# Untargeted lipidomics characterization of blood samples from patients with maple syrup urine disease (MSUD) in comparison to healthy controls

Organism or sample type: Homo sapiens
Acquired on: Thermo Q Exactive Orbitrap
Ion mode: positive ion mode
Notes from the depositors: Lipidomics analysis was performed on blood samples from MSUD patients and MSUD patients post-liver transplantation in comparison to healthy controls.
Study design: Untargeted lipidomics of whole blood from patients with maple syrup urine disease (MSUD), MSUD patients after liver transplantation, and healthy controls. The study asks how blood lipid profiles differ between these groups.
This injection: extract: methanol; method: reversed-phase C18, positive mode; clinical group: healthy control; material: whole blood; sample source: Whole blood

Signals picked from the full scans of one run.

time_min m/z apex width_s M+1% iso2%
2.47 209.2014 3.0e4 61 - -
2.47 277.1282 2.6e4 87 - -
2.49 157.1701 2.3e5 62 - -
2.49 885.5470 2.1e5 4 - -
2.49 371.1010 1.7e5 6 - -
2.49 445.3673 1.3e5 16 - -
2.49 463.3779 1.1e5 5 - -
2.49 309.2271 7.6e4 95 - -
2.49 760.5823 5.7e4 17 - -
2.49 850.5947 5.4e4 11 - -
2.51 728.5207 2.1e5 5 - -
2.51 752.5208 1.5e5 6 48 -
2.51 860.6463 1.3e5 5 - -
2.51 832.6138 5.6e4 15 - -
2.51 327.0780 3.2e4 90 - -
2.51 136.1122 3.0e4 100 - -
2.51 246.1701 3.0e4 110 - -
2.51 540.4463 2.6e4 9 - -
2.53 366.3727 2.2e5 6 - -
2.53 858.6292 2.0e5 5 - -
2.53 890.5738 1.6e5 5 - -
2.53 676.4867 1.4e5 8 - -
2.53 491.3840 1.1e5 5 - -
2.53 419.3517 9.6e4 9 - -
2.55 825.6476 2.0e5 6 44 -
2.55 824.5420 1.6e5 4 - -
2.55 155.1543 1.6e5 96 - -
2.55 251.1853 1.1e5 125 - -
2.55 799.6315 1.1e5 10 50 -
2.55 803.6609 7.2e4 5 - -
2.55 329.0052 6.7e4 132 - -
2.55 240.2321 4.5e4 29 - -
2.55 199.1805 4.3e4 136 - -
2.55 420.3314 4.1e4 11 - -
2.55 144.1382 3.5e4 13 - -
2.55 195.1380 3.3e4 127 - -
2.55 214.1439 2.9e4 87 - -
2.57 766.5352 2.5e5 6 - -
2.57 651.5337 2.2e5 6 - -
2.57 928.5902 1.8e5 4 - -
2.57 555.4405 1.1e5 6 - -
2.57 805.6119 9.8e4 6 - -
2.57 684.2028 6.6e4 138 - -
2.57 264.1450 4.6e4 91 - -
2.57 791.5926 4.1e4 13 - -
2.57 537.1659 3.4e4 132 - -
2.57 172.1333 3.2e4 104 - -
2.59 367.3356 2.1e5 8 - -
2.59 930.6055 1.6e5 5 - -
2.59 341.3048 1.6e5 9 - -
2.59 159.1129 4.8e4 131 - -
2.59 137.0961 4.2e4 58 - -
2.61 534.4515 2.6e5 5 42 -
2.61 850.4989 2.1e5 5 - -
2.61 653.5490 1.9e5 8 47 -
2.61 769.6087 8.4e4 5 - -
2.61 796.6273 5.8e4 5 - -
2.61 548.4674 5.4e4 5 - -
2.61 758.2213 5.3e4 71 - -
2.61 399.2506 4.1e4 52 - -
2.61 213.1596 3.2e4 20 - -
2.63 776.5429 2.7e5 6 - -
2.63 551.5027 1.2e5 4 - -
2.63 425.3624 1.1e5 6 - -
2.63 790.5883 8.1e4 23 - -
2.63 343.2952 5.6e4 24 - -
2.63 186.1125 4.2e4 88 - -
2.63 211.1330 3.8e4 125 - -
2.63 166.1592 3.5e4 51 - -
2.63 205.0861 2.7e4 102 - -
2.66 610.1841 8.6e4 139 - -
2.66 212.2010 5.3e4 88 - -
2.66 228.2323 4.0e4 101 - -
2.68 856.5836 2.0e5 6 - -
2.68 520.5082 1.1e5 9 - -
2.68 184.0773 6.4e4 8 - -
2.70 747.5603 1.6e5 4 - -
2.72 606.5515 2.3e5 8 - -
2.72 171.1016 9.2e4 11 - -
2.74 185.0766 2.6e5 14 - -
2.74 226.1201 1.3e5 9 - -
2.74 198.1488 6.2e4 8 - -
2.76 728.5571 1.7e5 8 - -
2.78 313.2734 9.0e4 11 - -
2.80 536.5028 1.7e5 7 - -
2.86 202.6473 2.6e5 5 - -
2.86 124.9999 2.3e5 12 - -
2.86 136.1121 5.1e4 7 - -
2.93 668.6171 2.0e5 5 - -
2.93 918.7343 1.7e5 4 - -
2.95 854.6773 2.3e5 5 - -
2.97 658.5399 2.5e5 4 - -
2.97 282.2791 1.9e5 11 - -
2.97 327.0082 1.0e5 121 - -
2.97 137.0960 7.2e4 10 - -
2.99 350.3264 7.3e4 44 - -
3.01 155.1541 2.6e5 22 - -
3.01 920.7538 1.9e5 16 59 -
3.01 946.7700 1.1e5 6 - -
3.01 190.1262 1.1e5 113 - -
3.03 738.5995 1.0e5 9 - -
3.03 617.1803 8.8e4 38 - -
3.03 483.4083 8.3e4 64 - -
3.05 203.6692 2.6e5 5 - -
3.05 900.6853 2.0e5 6 - -
3.05 661.5562 1.6e5 9 - -
3.05 464.9526 8.7e4 16 - -
3.05 153.0910 6.3e4 20 - -
3.05 199.1805 5.2e4 15 - -
3.07 602.5209 1.7e5 8 - -
3.07 159.1129 7.4e4 31 - -
3.07 172.1524 7.4e4 15 - -
3.07 269.2475 6.4e4 10 - -
3.09 594.4941 1.2e5 50 - -
3.09 600.5196 8.7e4 5 - -
3.09 433.0045 5.7e4 8 - -
3.11 764.6396 2.3e5 5 - -
3.11 724.5274 1.2e5 22 - -
3.11 429.2403 1.0e5 32 - -
3.14 758.2236 2.6e5 8 - -
3.16 863.7003 2.2e5 5 - -
3.16 897.6845 2.0e5 6 - -
3.16 540.5357 1.5e5 8 - -
3.16 922.7678 1.2e5 8 - -
3.16 231.1593 5.5e4 104 - -
3.18 277.2162 2.6e5 5 - -
3.18 894.6943 2.6e5 10 60 -
3.18 836.6490 2.0e5 6 - -
3.18 860.6528 1.2e5 5 - -
3.18 928.7556 1.0e5 8 - -
3.18 368.4252 9.6e4 34 - -
3.20 896.7109 2.3e5 5 - -
3.20 681.5805 2.2e5 5 - -
3.20 645.5627 1.6e5 9 - -
3.20 717.5234 1.0e5 6 - -
3.20 809.5891 6.1e4 8 - -
3.22 438.3791 2.7e5 60 - -
3.22 449.3375 2.4e5 15 - -
3.22 341.3051 1.4e5 9 - -
3.22 213.1487 6.7e4 21 - -
3.22 245.1861 6.3e4 23 - -
3.22 373.3224 5.8e4 34 - -
3.24 902.7429 2.6e5 6 77 -
3.24 184.0819 2.4e5 34 - -
3.24 203.1129 2.4e5 33 - -
3.24 262.2529 1.5e5 5 - -
3.24 464.3737 1.5e5 28 - -
3.24 394.3529 1.5e5 67 - -
3.24 682.6752 1.4e5 6 - -
3.24 751.5631 1.0e5 12 - -
3.24 274.2742 8.4e4 104 - -
3.24 421.3219 6.6e4 19 - -
3.24 477.3691 6.4e4 11 - -
3.26 244.1395 2.7e5 33 - -
3.26 413.2664 1.2e5 23 - -
3.26 267.1720 9.6e4 68 - -
3.26 450.3583 7.8e4 92 - -
3.26 225.1083 5.9e4 17 - -
3.26 284.3313 4.8e4 21 - -
3.28 217.1046 1.5e5 12 - -
3.28 836.7331 8.6e4 8 - -
3.30 263.1704 2.3e5 34 - -
3.30 654.5825 1.6e5 5 - -
3.30 200.0595 8.3e4 43 - -
3.30 260.1171 7.5e4 37 - -
3.30 813.5483 6.0e4 22 - -
3.33 703.5422 2.6e5 5 - -
3.33 884.7441 2.5e5 6 71 -
3.33 760.6409 2.3e5 5 - -
3.33 786.6579 2.2e5 6 - -
3.33 838.7488 1.0e5 7 - -
3.33 273.1674 9.9e4 18 - -
3.33 332.3313 5.5e4 18 - -
3.35 685.5532 2.7e5 5 58 -
3.35 912.7656 2.0e5 5 59 -
3.35 895.7379 1.0e5 7 - -
3.37 766.7042 2.4e5 7 50 -
3.37 812.6735 1.3e5 9 - -
3.37 261.1310 7.0e4 13 - -
3.39 624.6295 2.7e5 5 - -
3.39 866.7787 2.1e5 5 61 -
3.39 929.7899 1.9e5 5 72 -
3.39 897.7521 1.9e5 4 - -
3.39 959.8463 1.4e5 4 49 -
3.39 933.8257 6.6e4 7 - -
3.39 202.0926 6.1e4 24 - -
3.39 331.2093 4.6e4 13 - -
3.39 301.2376 3.8e4 5 - -
3.39 205.0862 3.4e4 7 - -
3.39 441.2979 3.4e4 5 - -
3.41 928.7709 1.0e5 7 - -
3.41 931.8085 9.6e4 8 - -
3.41 262.1501 6.0e4 21 - -
3.41 660.6150 4.7e4 5 - -
3.41 227.1280 4.0e4 14 - -
3.44 726.6605 2.5e5 5 - -
3.44 172.1156 8.2e4 111 - -
3.46 854.7264 9.7e4 10 - -
3.46 229.1438 3.6e4 13 - -
3.46 251.0470 3.2e4 8 - -
3.48 358.2413 5.3e4 12 - -
3.48 366.3370 5.3e4 19 - -
3.48 330.2099 4.9e4 13 - -
3.48 269.2476 4.4e4 16 - -
3.50 433.3317 9.2e4 96 - -
3.50 285.2982 7.6e4 19 - -
3.50 459.4239 6.7e4 28 - -
3.52 908.7690 2.5e5 10 76 -
3.52 184.1698 1.6e5 114 - -
3.52 226.2168 1.4e5 110 - -
3.52 638.5201 1.2e5 52 - -
3.52 521.4397 1.0e5 27 - -
3.52 370.3678 5.0e4 9 - -
3.52 199.1806 4.9e4 18 - -
3.54 599.5026 2.6e5 5 - -
3.54 191.0704 2.4e5 112 - -
3.54 547.4718 2.1e5 4 21 -
3.54 764.5746 1.9e5 36 54 -
3.54 363.2532 9.8e4 110 - -
3.54 405.3003 7.7e4 99 - -
3.54 153.0912 6.1e4 95 - -
3.54 611.1845 5.9e4 17 - -
3.54 139.0754 4.4e4 13 - -
3.56 170.1541 2.2e5 115 - -
3.56 268.9985 2.0e5 53 - -
3.56 523.4722 1.6e5 7 - -
3.56 790.5891 1.0e5 31 - -
3.56 184.1891 9.3e4 106 - -
3.56 508.4576 8.6e4 15 - -
3.56 202.9695 6.0e4 39 - -
3.56 144.1384 4.7e4 18 - -
3.58 284.9724 2.6e5 40 - -
3.58 614.4835 2.5e5 55 31 -
3.58 472.4360 1.8e5 16 41 -
3.58 965.8259 1.2e5 5 - -
3.58 464.9528 9.7e4 18 - -
3.58 136.1122 9.7e4 111 - -
3.58 448.9787 9.4e4 42 - -
3.58 300.9465 7.9e4 43 - -
3.58 366.9757 7.7e4 41 - -
3.58 382.9494 7.3e4 14 - -
3.58 168.1748 6.7e4 119 - -
3.58 227.2008 6.3e4 108 - -
3.58 683.5500 6.1e4 11 - -
3.58 462.4154 5.2e4 10 - -
3.60 147.1168 2.5e5 5 - -
3.60 152.1436 2.1e5 79 - -
3.60 243.2108 1.9e5 5 - -
3.60 175.1481 1.9e5 5 - -
3.60 198.1854 1.8e5 50 - -
3.60 257.2263 1.8e5 5 - -
3.60 135.1168 1.1e5 5 - -
3.60 171.1019 8.3e4 111 - -
3.60 682.5471 7.6e4 109 - -
3.60 530.9819 7.4e4 52 - -
3.60 280.1626 5.9e4 92 - -
3.60 182.1904 5.3e4 9 - -
3.60 230.2480 5.2e4 22 - -
3.62 458.4206 2.7e5 18 - -
3.62 520.4363 2.7e5 28 - -
3.62 161.1325 2.5e5 5 - -
3.62 543.4559 2.5e5 32 48 -
3.62 570.4578 2.5e5 110 43 -
3.62 197.2014 2.2e5 101 - -
3.62 141.1387 2.1e5 108 - -
3.62 464.3167 2.0e5 36 - -
3.62 266.2436 2.0e5 6 - -
3.62 978.8456 1.9e5 4 - -
3.62 658.5095 1.8e5 46 41 -
3.62 238.2125 1.7e5 5 - -
3.62 473.3774 1.7e5 11 - -
3.62 131.1626 1.7e5 110 - -
3.62 138.1279 1.6e5 81 - -
3.62 166.1593 1.5e5 87 - -
3.62 212.2012 1.4e5 96 - -
3.62 269.1861 1.3e5 97 - -
3.62 534.4518 1.2e5 18 - -
3.62 415.2118 1.0e5 91 - -
3.62 550.4680 9.8e4 54 - -
3.62 455.3876 8.9e4 6 - -
3.62 480.3958 8.3e4 35 - -
3.62 253.2404 8.0e4 8 - -
3.62 464.4315 7.7e4 31 - -
3.62 196.1334 7.4e4 89 - -
3.62 439.3823 7.1e4 36 - -
3.62 181.1701 7.0e4 37 - -
3.62 137.0963 6.8e4 92 - -
3.62 630.6170 6.7e4 5 - -
3.62 333.3000 6.1e4 43 - -
3.62 315.2313 5.4e4 11 - -
3.65 377.3260 9.0e4 14 - -
3.65 316.3211 8.7e4 15 - -
3.65 158.1541 8.5e4 113 - -
3.65 154.1592 6.9e4 97 - -
3.65 427.3784 4.9e4 69 - -
3.67 605.5498 2.6e5 5 - -
3.67 989.9288 1.9e5 5 - -
3.67 883.7756 1.1e5 8 - -
3.67 251.1280 7.4e4 92 - -
3.67 734.5692 5.7e4 10 - -
3.67 228.2325 5.1e4 67 - -
3.67 808.5857 4.3e4 9 - -
3.69 149.0235 2.1e5 114 - -
3.69 430.3764 5.3e4 6 - -
3.71 226.1804 3.1e4 66 - -
3.71 369.1253 2.6e4 63 - -
3.73 986.9112 2.5e5 5 - -
3.73 393.2901 1.3e5 109 - -
3.73 186.1127 9.8e4 73 - -
3.73 228.1597 5.4e4 87 - -
3.73 163.0755 4.6e4 71 - -
3.73 700.5732 3.9e4 64 - -
3.73 664.4573 3.9e4 64 - -
3.73 341.3055 3.6e4 67 - -
3.73 251.0470 3.4e4 67 - -
3.73 399.3473 3.4e4 63 - -
3.73 171.1382 3.2e4 69 - -
3.73 226.1441 3.2e4 17 - -
3.73 213.1124 3.2e4 67 - -
3.73 434.3357 2.8e4 60 - -
3.73 299.2584 2.8e4 62 - -
3.73 496.4212 2.7e4 63 - -
3.73 462.4158 2.5e4 60 - -
3.73 288.1809 2.1e4 14 - -
3.75 936.8931 1.9e5 5 - -
3.75 168.1021 1.9e5 89 - -
3.75 922.8795 1.5e5 4 - -
3.75 313.1436 1.0e5 97 - -
3.75 238.0932 8.3e4 91 - -
3.75 740.5230 5.5e4 39 - -
3.75 290.1600 5.0e4 86 - -
3.75 149.0599 3.7e4 68 - -
3.75 536.3905 3.4e4 60 - -
3.75 441.3943 3.3e4 62 - -
3.75 769.5578 3.3e4 41 - -
3.75 465.3778 3.2e4 69 - -
3.75 200.1284 3.2e4 63 - -
3.75 218.9436 3.1e4 60 - -
3.75 179.1069 3.0e4 66 - -
3.75 455.4097 3.0e4 59 - -
3.75 289.2739 2.9e4 62 - -
3.75 260.1490 2.8e4 62 - -
3.75 806.5702 2.5e4 28 - -
3.75 302.1965 2.4e4 62 - -
3.75 219.1747 2.4e4 41 - -
3.75 461.3635 2.2e4 33 - -
3.75 391.2581 2.2e4 59 - -
3.78 558.4030 2.8e4 62 - -
3.78 257.2114 2.2e4 35 - -
3.80 264.1450 8.2e4 121 - -
3.82 310.3107 2.1e4 37 - -
3.82 208.1336 1.8e4 26 - -
3.82 169.1055 1.7e4 9 - -
3.84 517.4312 2.9e4 56 - -
3.84 300.2900 2.7e4 63 - -
3.84 478.3718 2.5e4 43 - -
3.84 237.1489 2.4e4 60 - -
3.84 557.4723 2.1e4 21 - -
3.84 531.4460 2.1e4 18 - -
3.84 269.2114 2.1e4 7 - -
3.84 232.1737 1.9e4 9 - -
3.86 512.4166 1.7e4 12 - -
3.89 476.3589 2.6e4 62 - -
3.89 675.5437 2.1e4 11 - -
3.89 425.3626 1.9e4 7 - -
3.91 198.1128 2.1e4 13 - -
3.91 416.2156 2.0e4 8 - -
3.91 272.2587 1.9e4 20 - -
3.93 399.2508 1.9e4 8 - -
3.99 293.1747 1.7e4 18 - -
4.06 517.4203 1.8e4 9 - -
4.06 326.2541 1.6e4 10 - -
4.08 483.4402 2.3e4 39 - -
4.08 470.3507 2.1e4 16 - -
4.08 269.2112 1.9e4 9 - -
4.08 352.3212 1.6e4 10 - -
4.10 492.3668 3.2e4 62 - -
4.10 552.4848 1.8e4 12 - -
4.10 688.4993 1.8e4 13 - -
4.10 668.6207 1.7e4 8 - -
4.13 144.1749 1.6e4 24 - -
4.13 452.3953 1.6e4 5 - -
4.15 450.3414 3.4e4 66 - -
4.15 240.2281 2.8e4 34 - -
4.17 444.4052 3.1e4 64 - -
4.17 169.1225 1.9e4 14 - -
4.19 288.1808 2.0e4 39 - -
4.19 228.2099 1.9e4 28 - -
4.21 204.0200 3.4e4 66 - -
4.21 215.1645 3.0e4 67 - -
4.21 413.3629 3.0e4 62 - -
4.21 406.3042 2.1e4 35 - -
4.23 449.3382 1.2e5 67 - -
4.23 834.6155 5.5e4 69 - -
4.23 244.1910 3.2e4 63 - -
4.23 368.2923 2.7e4 64 - -
4.23 270.1703 2.7e4 63 - -
4.23 512.4164 2.6e4 17 - -
4.23 399.3263 2.5e4 39 - -
4.23 590.3907 2.4e4 37 - -
